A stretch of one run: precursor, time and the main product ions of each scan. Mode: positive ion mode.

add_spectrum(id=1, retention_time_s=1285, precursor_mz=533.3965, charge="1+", masses=[57.0706, 67.0448, 107.0497, 122.8617, 136.8770, 143.0161, 189.1559, 219.1907, 263.1639, 353.1252], heights=[100, 25, 29, 23, 21, 25, 24, 24, 42, 21])

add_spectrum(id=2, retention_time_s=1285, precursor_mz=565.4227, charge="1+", masses=[57.0706, 69.0709, 71.0863, 81.0704, 103.9814, 281.2944, 282.2472, 282.2787, 309.3263, 310.3101, 310.3380, 327.3347, 392.0273], heights=[5, 2, 4, 3, 2, 15, 4, 100, 16, 99, 2, 4, 2])

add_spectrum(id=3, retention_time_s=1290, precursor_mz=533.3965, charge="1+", masses=[55.0187, 57.0707, 107.0488, 109.8835, 165.8375, 225.8187, 414.0716, 460.1847], heights=[34, 100, 38, 35, 29, 36, 33, 32])

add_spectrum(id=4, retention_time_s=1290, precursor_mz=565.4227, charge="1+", masses=[57.0707, 61.0768, 281.2946, 282.2787, 299.3050, 309.3260, 310.3101, 327.3361], heights=[2, 2, 14, 100, 3, 16, 98, 3])

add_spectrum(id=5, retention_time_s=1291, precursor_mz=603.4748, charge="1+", masses=[69.0706, 81.0708, 83.0861, 95.0858, 113.0318, 140.9529, 222.8306, 401.8218], heights=[100, 39, 42, 80, 30, 33, 33, 32])

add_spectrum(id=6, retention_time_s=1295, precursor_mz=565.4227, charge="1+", masses=[57.0708, 81.0701, 137.1293, 176.9922, 281.2962, 282.2520, 282.2787, 299.3040, 309.3251, 310.3099, 347.4013, 500.7588], heights=[4, 3, 3, 2, 15, 2, 100, 3, 14, 94, 2, 3])

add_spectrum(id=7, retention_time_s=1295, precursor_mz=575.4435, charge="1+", masses=[55.0550, 67.0551, 81.0704, 83.0860, 85.1013, 87.1109, 87.9925, 95.0858, 109.1013, 298.8097, 322.3421, 326.1196, 380.9308, 395.2052], heights=[34, 44, 66, 40, 43, 31, 36, 100, 50, 38, 31, 35, 35, 28])

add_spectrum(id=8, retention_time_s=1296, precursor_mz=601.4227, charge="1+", masses=[56.9596, 67.0552, 79.0546, 81.0706, 89.0601, 97.1009, 113.0381, 119.0856, 135.1169, 240.2056, 264.7287, 378.1913, 401.4935], heights=[51, 76, 49, 80, 100, 65, 53, 58, 60, 52, 49, 55, 62])

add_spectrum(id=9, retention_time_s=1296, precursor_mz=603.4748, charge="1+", masses=[55.0552, 69.0707, 81.0706, 83.0861, 95.0860, 109.1014, 311.1263, 383.1064], heights=[50, 100, 80, 58, 99, 82, 52, 49])

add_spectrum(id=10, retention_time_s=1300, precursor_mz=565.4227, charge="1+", masses=[57.0705, 65.0980, 100.9631, 103.0006, 281.2949, 282.2783, 309.3253, 310.3098], heights=[11, 7, 8, 9, 11, 86, 15, 100])

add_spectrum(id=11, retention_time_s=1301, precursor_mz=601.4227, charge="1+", masses=[55.0185, 67.0745, 72.0981, 81.0703, 89.0604, 95.0858, 137.9049, 155.1884, 158.8503, 578.0216], heights=[73, 76, 77, 100, 82, 85, 67, 75, 74, 86])

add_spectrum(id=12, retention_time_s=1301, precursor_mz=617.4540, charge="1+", masses=[59.0020, 66.0864, 86.0969, 86.9092, 87.1005, 111.0435, 123.1169, 232.1906, 529.3129], heights=[5, 5, 100, 18, 10, 5, 6, 5, 6])

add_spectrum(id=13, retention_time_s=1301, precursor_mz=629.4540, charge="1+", masses=[55.5840, 71.2742, 73.0095, 89.0603, 97.7028, 97.7093, 107.4426, 147.7167, 157.6877, 302.0209], heights=[5, 100, 6, 6, 12, 10, 5, 5, 5, 5])

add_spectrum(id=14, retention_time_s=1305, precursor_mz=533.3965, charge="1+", masses=[55.0187, 57.0708, 58.0741, 71.0862, 85.1017, 107.0495, 108.0528, 109.0551, 121.0651, 149.0597, 150.0631, 151.0650, 163.1117, 164.1151, 263.1631], heights=[2, 17, 2, 5, 3, 100, 47, 6, 3, 27, 19, 4, 9, 6, 2])

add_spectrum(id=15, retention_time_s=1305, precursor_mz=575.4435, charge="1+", masses=[67.0550, 81.0708, 95.0858, 172.1788, 179.9915, 413.0886, 535.8395], heights=[60, 81, 100, 53, 56, 49, 51])

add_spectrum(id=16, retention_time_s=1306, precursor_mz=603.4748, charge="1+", masses=[55.0551, 67.0550, 69.0707, 95.0861, 258.2472, 329.0539, 472.4808], heights=[43, 49, 100, 100, 46, 48, 58])

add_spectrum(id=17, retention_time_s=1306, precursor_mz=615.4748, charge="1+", masses=[55.9910, 84.9119, 89.0604, 330.9849, 335.1526, 353.1629, 398.7513], heights=[22, 90, 38, 24, 100, 37, 22])

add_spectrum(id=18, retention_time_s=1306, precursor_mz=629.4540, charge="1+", masses=[50.9835, 67.2039, 71.2706, 71.2748, 73.5300, 97.7062, 179.5885, 289.0253], heights=[5, 6, 15, 100, 7, 27, 5, 6])

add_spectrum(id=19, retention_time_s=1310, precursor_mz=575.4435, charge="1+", masses=[67.0550, 71.0866, 81.0704, 107.9368, 130.1623, 279.7157], heights=[60, 47, 100, 46, 53, 52])

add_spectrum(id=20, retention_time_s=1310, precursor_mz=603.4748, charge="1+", masses=[55.0552, 57.0706, 67.0549, 69.0706, 81.0704, 93.0704, 95.0861, 107.0852, 127.8886, 149.0383], heights=[65, 45, 88, 100, 55, 64, 94, 54, 50, 44])

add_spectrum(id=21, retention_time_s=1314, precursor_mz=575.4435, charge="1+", masses=[57.0706, 92.8949, 95.0858, 164.9203, 172.8907, 271.8158, 298.1790], heights=[76, 50, 100, 65, 55, 47, 50])

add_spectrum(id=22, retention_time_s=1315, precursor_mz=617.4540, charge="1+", masses=[55.0551, 60.9430, 86.0971, 204.1216, 443.2486, 472.6862], heights=[20, 15, 100, 18, 19, 20])

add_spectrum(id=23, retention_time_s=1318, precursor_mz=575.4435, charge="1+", masses=[57.0711, 58.9860, 81.0705, 95.0858, 160.1670], heights=[58, 54, 74, 100, 58])

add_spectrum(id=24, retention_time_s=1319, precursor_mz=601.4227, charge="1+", masses=[67.0550, 89.0601, 131.9341, 200.0651, 276.8744, 279.2891, 460.5470, 489.1148, 513.2081], heights=[56, 100, 49, 55, 49, 55, 65, 58, 65])

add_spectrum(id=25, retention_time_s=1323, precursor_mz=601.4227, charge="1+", masses=[67.0549, 81.0708, 89.0602, 98.1302, 138.0554, 284.0990, 359.2792, 378.1507], heights=[84, 60, 100, 42, 55, 49, 57, 52])

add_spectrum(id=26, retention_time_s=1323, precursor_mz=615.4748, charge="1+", masses=[56.9455, 57.0707, 69.0708, 81.0703, 83.0861, 84.9117, 85.1023, 89.0604, 95.0862, 247.1297, 264.2071, 451.5015, 526.9113, 538.6304, 582.7922], heights=[46, 73, 52, 59, 57, 67, 48, 100, 73, 50, 43, 44, 44, 45, 44])

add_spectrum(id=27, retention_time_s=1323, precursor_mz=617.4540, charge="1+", masses=[57.0707, 67.0549, 69.0707, 71.0860, 81.0704, 83.0860, 86.0970, 95.0858, 109.1011, 135.1165, 302.2301, 313.2724, 339.2898, 360.1845, 383.2611, 542.7758], heights=[90, 73, 60, 44, 71, 87, 55, 100, 57, 50, 37, 97, 44, 40, 43, 39])

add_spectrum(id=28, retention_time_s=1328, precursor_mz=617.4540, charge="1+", masses=[55.0596, 86.0972, 95.0859, 339.2875, 543.3051], heights=[32, 100, 53, 47, 37])

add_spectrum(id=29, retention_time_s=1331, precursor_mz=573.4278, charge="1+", masses=[51.9944, 59.9127, 73.0291, 82.8993, 89.0600, 95.0859, 148.9844, 154.0929, 552.2731], heights=[55, 55, 64, 58, 100, 91, 54, 61, 65])

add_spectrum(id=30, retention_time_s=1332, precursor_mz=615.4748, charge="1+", masses=[84.9119, 89.0601, 256.8790, 435.1777, 466.9340], heights=[84, 100, 60, 58, 58])

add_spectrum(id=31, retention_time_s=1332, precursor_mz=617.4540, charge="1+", masses=[51.9523, 71.0863, 86.0970, 300.9135, 336.1150, 369.9846, 461.7108], heights=[32, 34, 100, 32, 37, 33, 33])

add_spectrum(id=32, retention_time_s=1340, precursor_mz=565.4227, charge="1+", masses=[55.0549, 57.0707, 69.0706, 71.0863, 81.0704, 83.0862, 85.1018, 89.0603, 92.9676, 95.0860, 102.1232, 109.1015, 200.8764, 282.2787, 310.3101, 389.4414, 454.8573, 469.1890, 475.8649], heights=[29, 100, 58, 95, 76, 32, 61, 44, 32, 99, 29, 61, 31, 69, 71, 31, 28, 30, 37])

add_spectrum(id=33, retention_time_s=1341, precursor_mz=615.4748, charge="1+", masses=[53.9508, 84.9119, 89.0602, 162.9531, 299.9212, 538.3545], heights=[67, 100, 75, 64, 69, 74])

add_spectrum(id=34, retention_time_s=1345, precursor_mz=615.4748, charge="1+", masses=[72.1000, 89.0601, 215.8833, 244.2083, 281.7839], heights=[70, 100, 79, 81, 72])

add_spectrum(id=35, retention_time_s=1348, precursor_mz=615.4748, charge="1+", masses=[71.0862, 83.9837, 89.0601, 90.9768, 95.0860, 295.0625, 308.0056, 363.7550, 566.2985], heights=[53, 49, 100, 59, 78, 65, 56, 57, 58])

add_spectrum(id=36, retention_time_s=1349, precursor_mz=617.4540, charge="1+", masses=[69.0707, 86.0969, 95.0855, 263.8778, 291.6993, 461.1767, 528.5731], heights=[40, 100, 32, 36, 34, 40, 39])

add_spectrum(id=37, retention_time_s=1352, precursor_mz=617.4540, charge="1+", masses=[69.0706, 86.0970, 211.9534, 318.1954], heights=[73, 100, 45, 53])

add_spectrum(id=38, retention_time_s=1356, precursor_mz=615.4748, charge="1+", masses=[71.0865, 89.0603, 95.0864, 190.2074, 220.1313, 243.8160, 274.0519, 301.0701], heights=[49, 100, 60, 47, 38, 41, 46, 42])

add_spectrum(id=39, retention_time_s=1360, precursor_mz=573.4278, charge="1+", masses=[60.0384, 91.8660, 95.0862, 115.8965, 164.9938, 184.7925], heights=[73, 73, 100, 73, 74, 80])

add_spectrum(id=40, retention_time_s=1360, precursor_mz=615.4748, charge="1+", masses=[57.0709, 89.0601, 117.8540, 403.3423, 500.1737, 526.1667], heights=[67, 100, 57, 90, 75, 67])

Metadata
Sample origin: Homo sapiens
Acquired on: Q Exactive Plus
Study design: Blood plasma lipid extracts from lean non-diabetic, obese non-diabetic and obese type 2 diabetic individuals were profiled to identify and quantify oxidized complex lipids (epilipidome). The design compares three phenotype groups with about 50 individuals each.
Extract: MTBE/methanol
Material: blood plasma
Clinical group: lean, no diabetes
Project: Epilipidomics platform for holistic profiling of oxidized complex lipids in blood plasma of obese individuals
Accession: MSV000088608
